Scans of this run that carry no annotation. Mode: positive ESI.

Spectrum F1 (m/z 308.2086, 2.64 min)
strong (>30%): 137.1117 221.1681 264.2104 266.1893
medium (5-30%): 138.1148 205.1724 220.1837 222.1726 222.1996 262.1940 265.2137 267.1922
weak (<5%): 84.0869 86.1015 100.0808 110.1007 128.1102 130.0909 150.1199 206.1204 246.2004 290.1891

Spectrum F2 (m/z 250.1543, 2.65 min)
strong (>30%): 202.0763 215.0834 217.0992 230.1076 248.1178
medium (5-30%): 137.0638 144.0857 158.1026 168.0860 172.0788 189.1061 203.0825 214.0768 216.0910 218.1070 231.1098
weak (<5%): 130.0706 160.0792 167.0769 173.0878 187.0871 219.1103

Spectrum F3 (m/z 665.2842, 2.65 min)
strong (>30%): 138.0595 306.1575
medium (5-30%): 126.0609 129.0602 144.0698 147.0685 165.0795 168.0706 173.1337 186.0791 187.1496 219.1384 233.1529 262.1674 263.0528 274.1310 284.0560 292.1422 307.1617 502.7200
weak (<5%): 144.1071 244.1607

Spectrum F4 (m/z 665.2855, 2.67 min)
strong (>30%): 138.0597 306.1578
medium (5-30%): 126.0603 129.0593 132.1064 144.0693 165.0801 168.0691 173.1337 186.0804 187.1471 219.1373 233.1530 262.1683 263.0560 274.1329 284.0565 292.1425 307.1618 502.7198 523.2529
weak (<5%): 244.1620

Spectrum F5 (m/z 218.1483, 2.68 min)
strong (>30%): 144.0853 154.1279
medium (5-30%): 143.0788 145.0884 155.0648 172.1372
weak (<5%): 84.0843 91.0584 98.9807 107.0549 109.1049 130.0667 132.0847 136.1183 146.0651 174.0587 194.9513

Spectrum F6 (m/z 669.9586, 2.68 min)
strong (>30%): 138.0591 233.1526 306.1577
medium (5-30%): 126.0598 129.0593 132.1052 144.0714 165.0802 168.0700 186.0801 187.1498 218.1418 234.1566 236.1537 262.1672 263.0555 274.1310 284.0574 307.1611 502.7218 503.2286 523.2570

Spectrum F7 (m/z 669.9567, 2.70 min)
strong (>30%): 138.0593 233.1528 306.1579
medium (5-30%): 126.0598 129.0592 132.1083 144.0680 162.1160 165.0796 168.0690 186.0800 187.1463 234.1573 244.1577 262.1679 263.0567 274.1326 284.0562 307.1616 502.7225 523.2540
weak (<5%): 144.1074

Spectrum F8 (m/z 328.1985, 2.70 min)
strong (>30%): 110.0758 282.1848
medium (5-30%): 70.0711 83.0669 86.1024 95.0669 156.0809 213.1253 254.1662 267.1734 283.1835 284.2015 326.1773
weak (<5%): 84.0847 111.0598 111.0800 116.0752 129.1075 138.0675 141.1092 217.1177 255.1686

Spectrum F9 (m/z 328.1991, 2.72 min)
strong (>30%): 110.0764 282.1839
medium (5-30%): 83.0659 84.0873 86.1013 95.0654 112.0916 116.0761 137.0633 156.0811 213.1278 254.1686 255.1738 267.1737 283.1825 284.1944
weak (<5%): 70.0732 93.0502 120.0864 130.0912 217.1221 326.1834

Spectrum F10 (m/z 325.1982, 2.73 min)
strong (>30%): 110.0771 123.0973 137.0643 144.0849 162.0604 282.1841
medium (5-30%): 70.0713 95.0666 112.0933 113.0750 130.0930 138.0684 142.0906 155.1226 163.0633 194.0810 201.1282 213.1287 248.1283 250.1487 283.1664 307.1790

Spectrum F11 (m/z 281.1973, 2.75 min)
strong (>30%): 137.0645
medium (5-30%): 86.1020 138.0672
weak (<5%): 70.0711 84.0864 110.0759 122.0411 129.1053 136.0798 179.0766 181.0535 225.0772 264.1612

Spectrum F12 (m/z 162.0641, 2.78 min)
strong (>30%): 89.0441 116.0544 134.0646 144.0493
medium (5-30%): 106.0697 107.0539 117.0582 133.0565 145.0529
weak (<5%): 90.0441 91.0595 105.0483 135.0677 146.0620

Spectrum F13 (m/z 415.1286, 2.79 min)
strong (>30%): 162.0594 208.0642
medium (5-30%): 163.0626 190.0538 209.0673
weak (<5%): 191.0567

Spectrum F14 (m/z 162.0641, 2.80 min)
strong (>30%): 89.0441 116.0543 134.0646 144.0494
medium (5-30%): 106.0706 107.0544 117.0595 133.0569 145.0531
weak (<5%): 77.0445 79.0602 90.0447 91.0596 95.0541 105.0504 135.0672

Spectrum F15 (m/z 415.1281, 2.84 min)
strong (>30%): 162.0594 208.0644
medium (5-30%): 163.0624 190.0540
weak (<5%): 191.0572 209.0674

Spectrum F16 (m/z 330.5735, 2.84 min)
strong (>30%): 162.0594 282.0319
medium (5-30%): 163.0628 202.0216 210.0478 220.0313 228.0580 238.0420 246.0112 254.0367 256.0526 264.0220 300.0421
weak (<5%): 134.0648 144.0489 148.0449 190.0543 192.0374 208.0639 236.0290 268.1936 283.0352

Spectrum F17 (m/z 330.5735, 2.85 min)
strong (>30%): 162.0594 282.0320
medium (5-30%): 163.0629 190.0544 202.0212 210.0479 220.0321 228.0585 238.0419 254.0368 256.0524 264.0214 300.0407
weak (<5%): 134.0645 144.0485 174.0275 192.0392 208.0641 236.0277 246.0102 268.1953 283.0365

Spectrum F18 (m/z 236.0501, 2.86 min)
strong (>30%): 162.0589
medium (5-30%): 116.0542 134.0642 144.0481 163.0641 174.0285 192.0396 202.0203 208.0115 210.0470 217.9940 228.0570
weak (<5%): 84.0878 107.0530 136.0806 138.0621 146.0661 148.0445 205.9942 220.0320 226.0447 233.9903

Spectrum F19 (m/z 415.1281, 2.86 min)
strong (>30%): 162.0595 208.0642
medium (5-30%): 163.0626 190.0539
weak (<5%): 191.0567 209.0675

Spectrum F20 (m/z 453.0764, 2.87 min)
strong (>30%): 162.0585 264.0215 282.0319
medium (5-30%): 86.1025 110.0765 116.0740 130.0933 156.0807 163.0643 175.1216 190.0537 208.0640 230.0472 231.1123 238.0430 245.1906 246.0167 251.1048 256.0501 265.0225 283.0332 300.0414

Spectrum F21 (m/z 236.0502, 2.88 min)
strong (>30%): 162.0595
medium (5-30%): 84.0863 86.1032 116.0548 134.0657 144.0499 146.0644 163.0600 192.0419 202.0219 208.0084 210.0470 220.0351 228.0570
weak (<5%): 107.0540 110.0755 117.0586 148.0811 208.0373 219.1154 226.0229 233.9884

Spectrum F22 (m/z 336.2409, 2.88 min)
strong (>30%): 72.0866 100.0806 107.0541 171.1540 220.1377
medium (5-30%): 84.0861 86.1025 99.0974 110.0755 117.1061 120.0862 132.1080 136.0817 146.0638 147.0621 149.0644 162.0589 170.1731 188.1796 206.1211 282.0307 319.2025

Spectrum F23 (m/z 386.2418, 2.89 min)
strong (>30%): 110.0761 156.0814 340.2257
medium (5-30%): 83.0659 95.0646 111.0777 112.0916 338.2096 341.2279 342.2398
weak (<5%): 70.0724 84.0866 93.0490 136.0792 139.0559 152.0765 157.0827 162.0583 312.2087 322.2117 325.2169 384.2182

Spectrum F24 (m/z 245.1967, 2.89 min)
strong (>30%): 86.1026 162.0591
medium (5-30%): 84.0871 85.0336 102.0958 116.0550 134.0655 144.0470 192.0397 202.0232 210.0473 220.0324 228.0561 230.0846 238.0416
weak (<5%): 70.0719 110.0774 123.1214 130.0718 130.1028 174.0248 175.1222

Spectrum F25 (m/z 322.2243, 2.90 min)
strong (>30%): 151.1277 235.1833 278.2259 280.2055
medium (5-30%): 86.1019 107.0545 144.0852 152.1294 162.0610 206.1186 234.1997 236.1862 236.2152 276.2112 279.2272 279.9947 280.1687
weak (<5%): 137.0652 188.0762 281.2066 304.2054 305.1922

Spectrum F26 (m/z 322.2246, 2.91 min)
strong (>30%): 151.1275 235.1849 278.2268 280.2057
medium (5-30%): 152.1316 162.0594 206.1210 219.1887 234.2019 236.1883 236.2137 276.2100 278.1349 279.2297 280.1696 281.2058 304.2096
weak (<5%): 84.0865 86.1024 110.0763 260.1244 260.2168

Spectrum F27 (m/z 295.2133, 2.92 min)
strong (>30%): 150.0823
medium (5-30%): 107.0545 151.0850 161.1114 162.0591 206.1212 278.1789
weak (<5%): 84.0863 102.0968 108.0532 110.0755 120.0859 123.0708 149.0650 207.1246 252.0469 279.1781

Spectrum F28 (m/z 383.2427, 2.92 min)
strong (>30%): 84.0864 234.1270 284.1645
medium (5-30%): 72.0875 86.0400 110.0758 112.0824 116.0752 136.0798 156.0808 169.0997 173.0974 183.1532 193.1010 211.1485 235.1297 260.1078 285.1652 338.2109 340.2234 364.1916
weak (<5%): 162.0590

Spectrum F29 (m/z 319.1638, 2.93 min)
strong (>30%): 259.1222 277.1331 302.1273
medium (5-30%): 132.0491 150.0599 151.1271 231.0804 233.1431 278.1359 278.2261 284.1171
weak (<5%): 111.0604 140.0860 151.0657 187.0902 230.0954 232.0837 235.1848 257.1065 260.1237 280.2043 303.1300

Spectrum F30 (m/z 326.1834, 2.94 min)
strong (>30%): 280.1689
medium (5-30%): 110.0767 262.1564 265.1578 281.1695
weak (<5%): 84.0865 86.1010 95.0659 116.0749 162.0592 209.0988 233.0422 236.1795 253.1568 261.0383 279.9955 282.1809 324.2198

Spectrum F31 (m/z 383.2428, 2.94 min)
strong (>30%): 84.0860 110.0761 164.0752 234.1276 284.1641
medium (5-30%): 72.0877 112.0797 116.0751 136.0794 150.0584 156.0812 162.0596 166.1025 169.0999 211.1492 235.1307 260.1053 282.0287 285.1662 338.2123 340.2248 381.2152

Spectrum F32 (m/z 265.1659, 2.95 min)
strong (>30%): 120.0856 145.0326 177.0626 221.0589 247.0752
medium (5-30%): 70.0719 72.0851 84.0859 103.0613 116.0756 117.0396 121.0887 130.0328 133.0814 147.0943 148.0447 149.0644 157.0444 162.0587 175.1220 203.0465 219.0805

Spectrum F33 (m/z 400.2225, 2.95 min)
strong (>30%): 110.0767 156.0814 354.2050
medium (5-30%): 70.0717 84.0873 86.1029 93.0493 112.0953 201.1285 202.1092 229.1568 244.0456 336.1955 339.1945 355.2063 356.2198 398.1863
weak (<5%): 95.0636 129.1051 216.0516 327.1937 382.2009

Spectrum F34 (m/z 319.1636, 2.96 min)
strong (>30%): 259.1224 277.1331 302.1278
medium (5-30%): 132.0488 150.0589 151.0665 231.0798 233.1438 278.1351 284.1170 303.1303
weak (<5%): 120.0488 126.0717 127.0786 134.0652 140.0867 187.0902 230.0939 232.0834 257.1085 260.1238 278.2257

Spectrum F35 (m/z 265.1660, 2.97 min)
strong (>30%): 120.0859
medium (5-30%): 72.0859 86.1024 103.0599 116.0760 121.0885 145.0327 166.0912 177.0643 203.0465 219.0790 221.0600 247.0736
weak (<5%): 70.0725 84.0870 110.0760 133.0800 137.0669 149.0631 162.0600 178.0723 191.0849

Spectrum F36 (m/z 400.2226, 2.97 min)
strong (>30%): 110.0760 354.2054
medium (5-30%): 95.0642 156.0809 202.1121 216.0524 244.0471 336.1960 339.1944 355.2045 356.2182
weak (<5%): 84.0857 93.0514 111.0811 112.0916 139.0560 145.0526 153.0713 157.0806 203.1158 229.1586 398.1914

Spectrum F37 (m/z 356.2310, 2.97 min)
strong (>30%): 110.0763 156.0814 310.2183
medium (5-30%): 83.0653 84.0873 86.1032 95.0629 111.0829 112.0904 127.0906 129.1093 130.0690 146.0639 147.0709 147.1208 162.0591 196.1466 229.1613 297.1317 308.1959 336.1935 354.2092

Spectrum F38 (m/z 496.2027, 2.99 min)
strong (>30%): 120.0857 126.0412 166.0905 253.1214
medium (5-30%): 123.0597 151.0544 154.0364 156.0817 167.0937 171.0636 193.0644 199.0573 207.1162 238.0857 254.1247 268.0793 286.0912 340.1309 451.1644 478.1759 493.2832 494.2869

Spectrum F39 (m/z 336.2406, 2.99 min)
strong (>30%): 206.1213 319.2047
medium (5-30%): 84.0866 107.0547 114.0969 130.0694 137.0647 143.1220 146.0653 149.0652 171.1548 177.0603 207.1274 234.1281 279.1396 290.2251 292.2054 303.1498 320.2073 334.2159
weak (<5%): 72.0873 261.1251

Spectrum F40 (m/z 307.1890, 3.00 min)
strong (>30%): 70.0708 112.0909 137.0646 146.0300 162.0594 221.0462
medium (5-30%): 84.0870 86.1008 100.0247 110.0768 116.0763 130.0704 136.0796 146.0643 158.0663 170.1011 175.1247 185.1040 203.0367 221.1638 264.1747 305.1588

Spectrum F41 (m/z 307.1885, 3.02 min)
strong (>30%): 70.0715 112.0920 137.0643
medium (5-30%): 84.0873 110.0750 113.0951 129.1087 130.0893 146.0331 162.0592 170.0998 203.0385 221.0467
weak (<5%): 71.0740 130.0698 136.1159 146.0648 156.0833 175.1238 176.0832 290.1516 305.1602

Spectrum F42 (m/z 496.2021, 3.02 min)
strong (>30%): 120.0860 126.0416 166.0906 207.1172 253.1219
medium (5-30%): 123.0603 139.0546 151.0539 154.0375 156.0828 167.0935 171.0643 193.0630 238.0842 254.1242 258.0944 286.0867 313.0983 451.1650 478.1809 493.2856 494.2870

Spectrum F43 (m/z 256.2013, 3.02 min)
strong (>30%): 220.1733 238.1838
medium (5-30%): 96.0862 108.0854 221.1758 239.1872
weak (<5%): 94.0712 105.0736 109.0940 110.1012 119.0893 122.1010 123.0477 123.1086 124.1174 192.1797 198.1532 202.1620 218.1598 236.1696

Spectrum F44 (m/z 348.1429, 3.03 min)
strong (>30%): 132.0494 244.1122 330.1227
medium (5-30%): 105.0624 120.0503 129.1074 133.0537 176.0742 216.1161 245.1159 248.1421 249.1288 329.1175 331.1261
weak (<5%): 110.0755 120.0857 150.0614 155.0865 164.0752 206.1219 313.0974 332.1272

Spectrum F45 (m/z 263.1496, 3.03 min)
strong (>30%): 120.0858
medium (5-30%): 70.0715 84.0872 103.0572 110.0751 116.0759 121.0913 129.1074 130.0696 130.0912 138.1287 145.0361 146.0622 166.1244 170.0645 170.1005 177.0586 184.1373 226.1477
weak (<5%): 81.0758 145.1062 157.0755

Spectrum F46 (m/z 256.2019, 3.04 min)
strong (>30%): 220.1732 238.1837
medium (5-30%): 96.0859 108.0853 221.1758 239.1870
weak (<5%): 84.0848 93.0733 94.0702 95.0910 107.0905 109.0925 110.1004 120.0861 122.1010 123.1083 124.1168 132.0507 192.1788 198.1528 202.1617 218.1580

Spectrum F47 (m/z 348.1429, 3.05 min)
strong (>30%): 132.0488 244.1110 330.1231
medium (5-30%): 86.1023 105.0625 133.0543 245.1141 248.1422 313.0960 329.1164 331.1233
weak (<5%): 110.0736 129.1057 134.0649 137.0506 146.0634 155.0871 158.0856 211.0885 216.1166 223.0818 249.1270

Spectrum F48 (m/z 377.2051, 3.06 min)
strong (>30%): 117.0596 218.1057
medium (5-30%): 74.0657 84.0483 84.0860 86.1014 99.0499 110.0753 116.0749 120.0863 130.0526 136.0766 137.0652 170.0827 174.0808 188.0984 200.0958 202.1109 219.1076 220.1248 228.0884 359.1841

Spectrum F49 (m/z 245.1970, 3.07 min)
strong (>30%): 86.1017
medium (5-30%): 69.0758 84.0873 87.1042 103.0583 107.0552 110.0733 120.0846 140.0572 140.0737 187.1014 225.0814 241.1468 243.0871
weak (<5%): 70.0721 79.0603 121.0682 130.0899 132.0805 178.1410 198.0944 229.1491

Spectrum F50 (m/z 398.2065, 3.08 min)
strong (>30%): 352.1884
medium (5-30%): 86.1025 110.0751 116.0768 120.0863 136.0800 141.1073 156.0823 162.0586 167.0840 187.1485 316.1723 319.1639 334.1762 335.1806 353.1932 354.2046
weak (<5%): 146.0644 227.1219 229.1578 317.1522 337.1755

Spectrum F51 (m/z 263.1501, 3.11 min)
strong (>30%): 120.0854 234.1273
medium (5-30%): 103.0599 107.0554 110.0760 116.0752 131.0544 146.0627 150.0597 203.0855 217.1013 235.1324
weak (<5%): 70.0700 72.0862 84.0855 86.1022 113.0732 117.0741 121.0860 130.0713 179.0854 247.0711

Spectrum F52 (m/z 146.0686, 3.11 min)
strong (>30%): 128.0539 129.0511
medium (5-30%): 91.0602 103.0616 105.0484 117.0619 118.0701 119.0540 130.0452
weak (<5%): 95.0570 102.0511 116.0546 130.0694

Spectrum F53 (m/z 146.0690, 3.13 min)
strong (>30%): 128.0543 129.0514
medium (5-30%): 91.0600 117.0612 118.0696 130.0459
weak (<5%): 75.0291 101.0437 105.0501 119.0542

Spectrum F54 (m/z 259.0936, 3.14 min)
strong (>30%): 146.0642 188.0863 214.0643 232.0750
medium (5-30%): 84.0865 105.0485 110.0763 120.0857 128.0535 144.0848 158.0768 170.0736 189.0895 199.0792 213.0797 215.0661 216.0785 233.0780 238.0413 239.1866 257.0685 257.1989

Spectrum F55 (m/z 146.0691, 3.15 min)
strong (>30%): 128.0542 129.0518
medium (5-30%): 91.0590 101.0443 105.0500 117.0629 118.0707 130.0488
weak (<5%): 75.0288 77.0451 95.0544 119.0537

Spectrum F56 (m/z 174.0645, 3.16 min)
strong (>30%): 128.0540 132.0489 146.0642
medium (5-30%): 91.0595 104.0547 118.0702 129.0525 147.0688
weak (<5%): 77.0443 95.0537 103.0596 105.0498 117.0628 127.0453 133.0505

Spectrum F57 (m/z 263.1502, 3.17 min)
strong (>30%): 120.0855
medium (5-30%): 70.0714 84.0859 103.0607 116.0748 121.0894 130.0701 146.0639 217.1722 220.0322 261.1626
weak (<5%): 91.0604 105.0735 107.0552 147.0871 150.0599 158.0636 174.1346 192.0647 208.0590 234.1245 238.0381

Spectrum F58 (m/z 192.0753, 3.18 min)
strong (>30%): 128.0542 146.0646
medium (5-30%): 118.0699 132.0490 147.0676
weak (<5%): 91.0598 104.0546 129.0550

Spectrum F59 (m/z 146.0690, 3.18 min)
strong (>30%): 128.0542 129.0507
medium (5-30%): 91.0597 105.0499 117.0621 118.0694 130.0479
weak (<5%): 77.0448 95.0546 101.0435 103.0588 119.0539

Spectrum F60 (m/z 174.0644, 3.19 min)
strong (>30%): 128.0536 132.0488 146.0645
medium (5-30%): 91.0606 104.0544 105.0499 117.0626 118.0698 129.0519 147.0684
weak (<5%): 95.0554 130.0488 133.0515

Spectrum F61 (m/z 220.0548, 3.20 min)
strong (>30%): 128.0542 146.0646
medium (5-30%): 107.0536 118.0677 129.0569 130.0684 132.0489 147.0687 160.0785 184.0121 192.0184 192.0374 202.0198 210.0498 217.9928
weak (<5%): 91.0590 174.0030 186.0259 212.0627

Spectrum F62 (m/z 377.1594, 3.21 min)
strong (>30%): 243.0911
medium (5-30%): 172.0911 200.0855 216.0801 244.0938
weak (<5%): 198.0698 359.1381

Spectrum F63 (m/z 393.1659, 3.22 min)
strong (>30%): 216.0918 240.0909 300.1123
medium (5-30%): 86.1021 110.0776 204.0898 217.0956 230.1079 241.0957 241.1419 243.0913 246.1035 258.1023 272.1198 301.1119
weak (<5%): 84.0864 120.0866 136.0800 188.0383 218.1052 268.0876 279.1387

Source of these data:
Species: Mus musculus
Instrument: impact
Study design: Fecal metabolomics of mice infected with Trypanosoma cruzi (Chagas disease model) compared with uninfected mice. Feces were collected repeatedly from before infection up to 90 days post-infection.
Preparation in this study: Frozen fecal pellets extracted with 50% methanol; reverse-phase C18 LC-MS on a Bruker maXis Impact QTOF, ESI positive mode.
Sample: infection phase: post; health: Chagas disease (infected); method: LC-MS C18 positive ESI, maXis Impact; treatment: Trypanosoma cruzi infection (CL+Luc); time: day 35 post-infection; latitude and longitude as deposited: 32.84 N, 117.26 W; material: feces; extract: 50% methanol
